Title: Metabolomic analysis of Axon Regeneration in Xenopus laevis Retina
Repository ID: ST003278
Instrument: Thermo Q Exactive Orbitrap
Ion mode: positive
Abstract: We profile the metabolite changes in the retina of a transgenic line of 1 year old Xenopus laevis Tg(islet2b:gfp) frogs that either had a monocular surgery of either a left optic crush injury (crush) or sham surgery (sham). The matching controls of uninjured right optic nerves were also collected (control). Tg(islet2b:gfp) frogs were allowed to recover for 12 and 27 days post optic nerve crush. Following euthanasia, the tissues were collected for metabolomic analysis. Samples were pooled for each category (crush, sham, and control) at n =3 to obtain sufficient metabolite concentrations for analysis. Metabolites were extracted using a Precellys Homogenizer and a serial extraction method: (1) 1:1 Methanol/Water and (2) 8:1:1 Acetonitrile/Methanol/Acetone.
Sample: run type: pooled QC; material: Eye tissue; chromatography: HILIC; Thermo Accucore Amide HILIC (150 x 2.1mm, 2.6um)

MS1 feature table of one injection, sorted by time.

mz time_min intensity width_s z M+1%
104.1070 0.93 3.5e6 5 - -
256.2987 0.93 1.0e6 7 - -
133.0756 0.93 9.2e5 6 - -
206.0819 0.93 8.4e5 5 1 5
113.1072 0.93 6.3e5 5 1 7
167.1536 0.93 6.3e5 4 - -
279.0921 0.93 5.4e5 6 - -
102.0914 0.98 1.4e6 3 - -
104.1069 1.02 1.5e7 7 1 5
88.1123 1.02 7.9e5 7 - -
217.1037 1.04 5.3e5 10 - -
86.0966 1.06 4.4e6 6 1 7
74.0968 1.06 6.9e5 10 - -
205.0785 1.08 4.7e6 6 - -
133.0755 1.08 1.8e6 7 1 8
146.1169 1.08 1.0e6 6 1 9
198.0969 1.08 6.1e5 8 - -
104.1069 1.10 5.7e6 4 - -
102.0913 1.10 9.2e5 4 - -
377.2128 1.10 6.3e5 14 1 17
333.1867 1.10 5.3e5 11 1 14
284.3297 1.12 1.3e7 8 1 20
304.2984 1.12 1.5e6 11 1 20
332.3295 1.12 1.5e6 11 1 25
298.3090 1.12 9.9e5 11 1 18
393.1865 1.12 7.4e5 8 1 15
167.1536 1.12 6.4e5 11 - -
437.2126 1.12 6.1e5 8 1 17
95.0605 1.12 5.5e5 5 - -
83.0606 1.12 4.9e5 5 - -
421.2387 1.12 4.4e5 22 1 17
300.2003 1.14 5.2e5 5 - -
86.0966 1.16 4.5e6 5 - -
104.1069 1.21 2.7e6 4 - -
217.1037 1.21 1.9e6 6 1 8
146.1169 1.21 1.6e6 4 1 6
261.1297 1.21 1.3e6 7 1 11
105.0422 1.21 7.6e5 4 1 10
180.0582 1.21 7.4e5 4 1 6
195.1219 1.21 5.8e5 7 - -
277.1036 1.21 4.5e5 7 - -
74.0969 1.25 1.5e6 5 1 5
83.0607 1.25 8.2e5 5 - -
88.1123 1.25 7.5e5 5 - -
105.1103 1.25 6.8e5 5 - -
212.1484 1.25 5.2e5 7 - -
180.0582 1.32 2.3e6 5 1 8
206.0818 1.32 6.7e5 5 - -
283.1737 1.32 4.8e5 6 - -
284.3297 1.34 1.8e7 6 1 21
304.2984 1.34 2.2e6 6 1 23
256.2986 1.34 1.9e6 6 1 18
133.0755 1.34 1.9e6 5 - -
298.3090 1.34 1.3e6 6 1 19
279.0920 1.34 1.2e6 6 1 18
113.1072 1.34 9.0e5 6 1 6
300.3246 1.34 5.4e5 6 1 18
333.1867 1.34 5.2e5 6 1 15
104.1069 1.37 1.0e7 4 1 5
261.1296 1.37 4.7e6 6 1 11
305.1555 1.37 4.1e6 6 1 12
217.1037 1.37 4.0e6 6 1 7
256.1742 1.37 3.4e6 6 1 10
372.2574 1.37 2.3e6 8 1 16
349.1815 1.37 2.1e6 5 1 16
416.2835 1.37 2.0e6 23 1 19
212.1483 1.37 1.8e6 6 1 7
195.1218 1.37 1.7e6 6 1 7
74.0968 1.37 1.6e6 5 1 4
328.2314 1.37 1.5e6 6 1 14
277.1035 1.37 1.4e6 6 1 11
365.1555 1.37 1.3e6 5 1 14
321.1294 1.37 1.3e6 6 1 14
105.0422 1.37 1.3e6 5 1 3
198.0968 1.37 1.1e6 6 1 4
233.0775 1.37 8.0e5 6 1 8
393.1865 1.37 7.1e5 6 1 18
83.0606 1.37 7.0e5 5 1 4
437.2126 1.37 6.1e5 6 1 18
263.0877 1.37 6.0e5 6 - -
173.0777 1.37 5.8e5 5 - -
88.1123 1.37 5.1e5 4 - -
460.3095 1.39 1.1e6 22 1 22
104.1069 1.45 5.8e6 5 - -
205.0785 1.45 2.4e6 5 1 11
102.0913 1.45 1.1e6 5 - -
239.1477 1.45 9.9e5 4 - -
180.0581 1.45 8.8e5 5 - -
277.1035 1.45 7.2e5 5 - -
113.1071 1.45 5.6e5 4 - -
283.1737 1.45 4.7e5 5 1 10
284.3297 1.52 1.4e7 8 1 21
344.2262 1.52 4.6e6 8 1 16
388.2521 1.52 3.7e6 8 1 18
300.2002 1.52 3.6e6 8 1 14
261.1296 1.52 2.1e6 4 1 11
305.1555 1.52 2.1e6 7 1 13
304.2983 1.52 1.7e6 8 1 22
332.3295 1.52 1.7e6 8 1 24
349.1815 1.52 1.6e6 7 - -
212.1483 1.52 1.2e6 4 1 7
74.0968 1.52 1.1e6 4 - -
279.0920 1.52 1.1e6 7 1 18
298.3090 1.52 1.0e6 4 1 20
86.0966 1.52 9.2e5 4 - -
393.2074 1.52 8.9e5 8 1 18
240.1794 1.52 8.5e5 8 1 10
133.0755 1.52 8.4e5 4 1 8
239.1477 1.52 7.7e5 3 1 11
321.1294 1.52 7.3e5 7 1 12
113.1071 1.52 6.1e5 4 - -
217.1037 1.54 2.1e6 4 1 8
256.2986 1.54 1.3e6 8 1 18
195.1218 1.54 1.2e6 5 1 8
146.1169 1.54 1.1e6 6 1 7
365.1554 1.54 9.6e5 7 1 15
409.1813 1.54 7.2e5 7 1 16
198.0968 1.54 6.1e5 5 - -
167.1536 1.54 5.2e5 7 1 9
102.0913 1.56 2.0e6 5 1 7
104.1069 1.58 1.4e7 5 1 5
74.0968 1.58 3.0e6 5 1 4
432.2782 1.58 2.2e6 9 1 20
105.0422 1.58 1.2e6 5 1 4
83.0606 1.58 9.6e5 5 1 4
476.3042 1.58 9.3e5 8 1 21
298.3090 1.58 7.0e5 4 - -
212.1483 1.58 6.7e5 4 - -
86.0966 1.60 1.0e6 5 - -
388.2523 1.70 2.6e6 10 1 16
344.2263 1.70 2.3e6 9 1 16
104.1070 1.70 1.9e6 4 - -
300.2003 1.70 1.6e6 8 1 13
256.1742 1.70 1.1e6 8 1 11
205.0785 1.70 9.2e5 8 1 12
416.2835 1.70 8.6e5 11 1 19
372.2575 1.70 8.5e5 11 1 17
279.0921 1.70 6.2e5 9 - -
328.2315 1.70 6.0e5 9 1 13
284.2055 1.70 5.9e5 9 1 13
460.3095 1.70 5.9e5 11 1 20
212.1483 1.70 4.9e5 8 1 8
240.1794 1.70 4.6e5 8 1 10
432.2784 1.71 2.2e6 10 1 19
476.3045 1.77 1.4e6 10 - -
520.3306 1.77 7.7e5 9 1 23
104.1070 1.79 5.7e6 7 - -
102.0914 1.79 1.1e6 4 - -
105.0423 1.79 1.1e6 4 1 4
83.0607 1.79 6.2e5 7 - -
74.0969 1.81 6.5e5 6 - -
104.1068 1.86 1.9e7 4 1 5
86.0966 1.86 2.2e6 4 - -
146.1169 1.86 1.2e6 4 1 6
74.0968 1.91 2.7e6 6 - -
88.1123 1.91 4.5e5 4 - -
304.2984 1.93 1.6e6 6 - -
256.2986 1.93 1.3e6 6 - -
205.0785 1.93 1.2e6 4 - -
146.1169 1.93 9.1e5 4 - -
217.1037 1.93 6.6e5 4 - -
86.0967 1.97 1.2e6 5 1 11
113.1072 2.02 9.2e5 5 1 6
167.1535 2.02 5.8e5 3 1 13
125.1070 2.02 5.0e5 6 - -
284.3297 2.05 2.8e7 6 1 21
104.1069 2.05 1.2e7 5 1 6
304.2983 2.05 3.1e6 6 1 22
256.2986 2.05 2.9e6 5 1 18
102.0913 2.05 2.2e6 5 - -
279.0920 2.05 2.0e6 6 1 18
298.3090 2.05 1.8e6 6 1 19
261.1296 2.05 1.1e6 4 1 10
305.1555 2.05 9.9e5 5 1 12
256.1742 2.05 8.0e5 12 1 11
300.3246 2.05 7.4e5 5 1 21
195.1218 2.05 6.3e5 4 1 7
239.1477 2.05 6.0e5 4 1 9
349.1815 2.05 6.0e5 5 1 14
263.0876 2.05 5.9e5 6 1 16
233.2002 2.05 5.8e5 6 1 14
282.3142 2.05 5.5e5 4 1 19
365.1553 2.05 5.2e5 5 1 12
180.0582 2.05 5.2e5 5 1 8
318.2906 2.05 4.4e5 6 1 21
74.0968 2.07 2.6e6 5 - -
104.1069 2.12 7.6e6 10 - -
74.0968 2.12 4.7e6 4 - -
83.0607 2.12 7.1e5 7 - -
88.1123 2.12 4.4e5 4 - -
74.0968 2.21 7.3e6 6 1 4
337.2388 2.21 3.0e6 13 - -
360.3606 2.21 2.9e6 6 1 29
316.2103 2.21 2.1e6 12 - -
105.0423 2.21 1.8e6 5 1 4
352.1807 2.21 7.0e5 5 1 21
88.1123 2.21 6.3e5 5 - -
324.1496 2.21 5.9e5 6 1 19
79.9901 2.21 5.8e5 6 - -
240.1793 2.21 5.3e5 13 - -
104.1069 2.25 4.9e6 5 1 10
205.0784 2.25 1.4e6 13 1 11
217.1036 2.25 9.0e5 13 1 8
195.1218 2.25 6.5e5 11 1 7
180.0581 2.25 4.5e5 13 - -
104.1069 2.31 9.6e6 3 - -
74.0968 2.32 3.3e6 5 - -
284.3296 2.34 3.0e7 6 1 21
104.1068 2.34 3.0e7 5 1 5
332.3293 2.34 1.2e7 6 1 25
86.0966 2.34 7.5e6 3 1 6
102.0913 2.34 6.4e6 5 1 5
304.2982 2.34 4.3e6 6 1 23
256.2984 2.34 2.9e6 5 1 17
279.0919 2.34 2.4e6 13 1 19
146.1168 2.34 2.2e6 5 1 6
298.3089 2.34 1.8e6 6 - -
88.1122 2.34 1.3e6 5 1 4
113.1071 2.34 1.2e6 3 1 5
100.1121 2.34 1.0e6 6 - -
300.3244 2.34 7.5e5 6 - -
167.1535 2.34 6.8e5 5 1 9
125.1069 2.34 6.7e5 13 - -
233.2001 2.34 6.2e5 13 - -
263.0876 2.34 5.8e5 17 - -
346.3085 2.34 5.8e5 5 - -
95.0604 2.34 5.0e5 5 - -
368.4231 2.34 5.0e5 6 1 23
282.3141 2.34 4.5e5 5 1 18
104.1069 2.38 5.4e6 4 - -
316.2103 2.49 1.9e6 12 1 17
324.1496 2.49 4.3e5 5 1 23
104.1069 2.51 1.4e7 9 1 5
74.0968 2.51 7.2e6 7 1 5
83.0606 2.51 1.9e6 5 1 4
137.0452 2.51 1.5e6 7 - -
105.0422 2.51 1.3e6 5 1 4
88.1123 2.51 7.8e5 5 - -
113.1072 2.54 8.3e5 12 - -
272.2571 2.54 5.0e5 15 1 18
256.2986 2.56 2.2e6 13 - -
279.0920 2.56 2.0e6 12 1 18
146.1169 2.56 1.5e6 9 1 7
205.0785 2.56 8.6e5 12 - -
217.1037 2.56 5.6e5 15 1 8
195.1218 2.56 4.8e5 15 - -
167.1535 2.56 4.3e5 12 - -
137.0452 2.60 6.1e6 6 - -
86.0966 2.60 2.8e6 9 - -
182.1028 2.60 2.0e6 8 - -
154.0717 2.60 6.3e5 6 - -
282.1898 2.62 7.9e5 23 1 12
159.0271 2.66 5.2e5 8 - -
104.1069 2.68 8.4e6 5 - -
137.0453 2.68 7.2e6 2 - -
74.0968 2.68 6.6e6 4 - -
86.0967 2.68 2.8e6 4 - -
154.0717 2.68 1.4e6 3 - -
105.0423 2.68 1.4e6 4 - -
178.0716 2.68 6.5e5 4 - -
324.1497 2.68 4.6e5 4 - -
79.9901 2.68 4.6e5 4 - -
137.0452 2.73 1.4e7 4 1 7
74.0968 2.76 6.5e6 7 - -
182.1029 2.76 4.4e6 6 1 7
83.0606 2.76 3.9e6 5 - -
154.0717 2.76 2.2e6 6 1 5
300.3246 2.76 1.0e6 6 - -
159.0271 2.76 8.1e5 7 - -
113.1072 2.76 8.1e5 7 1 7
178.0716 2.76 7.2e5 5 1 7
125.1070 2.76 6.6e5 6 1 7
81.0450 2.76 6.4e5 5 - -
175.0009 2.76 6.1e5 7 - -
105.0422 2.86 1.3e6 3 1 4
100.1121 2.87 2.2e6 6 - -
146.1169 2.87 6.8e5 13 - -
104.1069 2.89 5.0e6 4 1 10
182.1028 2.89 3.2e6 3 - -
86.0966 2.89 1.3e6 4 1 12
166.0716 2.89 1.1e6 5 - -
159.0271 2.89 4.5e5 5 - -
83.0607 2.91 2.6e6 6 - -
123.0788 2.91 8.2e5 6 - -
104.1069 2.93 9.7e6 10 1 5
102.0914 2.93 2.2e6 6 1 4
114.0660 2.93 5.6e5 5 - -
88.1123 2.93 5.2e5 5 - -
83.0606 2.95 1.3e7 4 - -
83.0606 2.98 2.7e7 5 - -
137.0452 2.98 1.0e7 4 - -
182.1029 2.98 4.2e6 7 1 8
95.0605 2.98 3.7e6 6 - -
236.1496 2.98 4.3e5 11 1 16
83.0607 3.01 4.9e7 5 - -
74.0968 3.01 1.3e7 10 - -
123.0788 3.01 3.3e6 5 - -
69.0452 3.01 6.1e5 7 - -
284.3298 3.03 3.5e7 10 1 20
82.0528 3.03 4.9e6 5 1 4
304.2984 3.03 2.9e6 15 - -
114.0660 3.03 2.5e6 6 1 5
166.0717 3.03 2.4e6 8 1 6
154.0717 3.03 2.1e6 10 1 5
298.3091 3.03 2.1e6 11 1 18
130.1586 3.03 1.8e6 11 1 9
318.2907 3.03 9.3e5 10 1 18
228.2312 3.03 7.9e5 10 1 12
124.0866 3.03 6.6e5 13 1 8
286.3091 3.03 5.2e5 10 1 15
182.1896 3.03 5.2e5 10 - -
352.1808 3.03 4.9e5 9 1 27
764.5194 3.03 4.5e5 7 1 40
83.0606 3.05 6.8e7 4 - -
137.0453 3.05 1.3e7 9 1 5
81.0450 3.05 1.1e7 6 - -
100.1121 3.05 6.6e6 10 - -
279.0921 3.05 3.4e6 7 1 19
256.2987 3.05 3.1e6 11 1 16
348.2088 3.05 1.8e6 7 1 21
272.1843 3.05 1.6e6 6 1 15
205.0786 3.05 1.3e6 7 1 14
300.3247 3.05 1.2e6 10 1 20
125.1070 3.05 9.3e5 9 1 7
836.5188 3.05 9.2e5 7 1 52
316.2104 3.05 8.8e5 11 1 19
324.1496 3.05 8.8e5 7 1 22
178.0716 3.05 8.1e5 7 1 6
212.1483 3.05 8.0e5 9 1 9
337.2390 3.05 7.8e5 11 1 13
344.2263 3.05 6.9e5 10 1 17
300.2004 3.05 6.9e5 7 1 12
256.1743 3.05 6.5e5 7 1 13
838.5356 3.05 6.4e5 7 1 62
195.1219 3.05 6.4e5 7 1 9
271.2732 3.05 6.2e5 37 1 16
228.2676 3.05 5.3e5 9 1 18
299.3044 3.05 5.2e5 29 1 18
240.1795 3.05 5.1e5 7 1 11
388.2523 3.05 5.0e5 11 1 17
792.5509 3.05 4.4e5 7 1 53
74.0968 3.07 1.0e7 9 - -
83.0607 3.09 6.6e7 6 - -
81.0451 3.09 1.1e7 5 - -
95.0605 3.09 9.8e6 6 - -
758.5665 3.09 2.8e6 4 1 47
730.5351 3.09 1.4e6 4 1 41
786.5978 3.09 7.3e5 6 - -
83.0606 3.13 6.2e7 10 - -
81.0450 3.13 1.0e7 4 - -
95.0605 3.18 9.3e6 9 - -
123.0788 3.18 5.0e6 9 - -
734.5676 3.18 1.1e6 6 - -
82.0529 3.20 5.1e6 18 - -
83.0607 3.22 5.6e7 5 - -
806.5663 3.28 8.4e6 18 1 53
732.5509 3.28 6.4e6 15 1 44
834.5976 3.28 4.7e6 15 1 54
137.0453 3.28 4.6e6 11 - -
285.3333 3.28 3.2e6 14 - -
878.5657 3.28 2.7e6 23 1 58
804.5506 3.28 2.4e6 18 1 49
832.5818 3.28 1.9e6 19 1 56
780.5509 3.28 1.9e6 14 1 44
102.0550 3.28 1.8e6 20 - -
114.0661 3.28 1.0e6 13 - -
154.0718 3.28 8.7e5 14 - -
782.5675 3.28 8.5e5 16 1 44
852.5502 3.28 5.1e5 19 1 62
854.5665 3.28 4.9e5 19 1 65
83.0606 3.30 6.7e7 6 - -
81.0451 3.30 1.1e7 18 - -
760.5823 3.30 6.5e6 15 1 44
83.0607 3.32 7.5e7 4 - -
74.0968 3.32 8.5e6 14 - -
123.0788 3.32 5.3e6 13 1 7
96.0639 3.32 8.4e5 37 - -
84.0577 3.32 6.5e5 78 - -
71.0245 3.32 4.4e5 66 - -
100.1121 3.34 1.3e7 13 - -
83.0606 3.37 6.7e7 5 - -
746.6029 3.37 7.3e5 28 1 47
136.1116 3.37 4.9e5 24 1 10
83.0607 3.39 6.9e7 5 - -
81.0451 3.39 1.1e7 8 - -
248.2210 3.39 1.7e6 28 1 15
735.5709 3.39 4.6e5 19 1 24
706.5355 3.39 4.3e5 28 - -
82.0529 3.41 5.1e6 15 - -
123.0789 3.41 4.6e6 8 - -
74.0969 3.43 7.4e6 9 - -
104.1070 3.43 1.4e6 15 - -
86.0967 3.43 9.4e5 15 - -
81.0451 3.47 1.1e7 9 - -
83.0606 3.49 6.9e7 9 - -
102.1278 3.52 1.3e6 5 - -
526.2907 3.54 3.1e7 13 1 30
100.1121 3.54 1.5e7 10 - -
74.0968 3.54 6.5e6 6 - -
329.3148 3.54 2.8e6 12 1 20
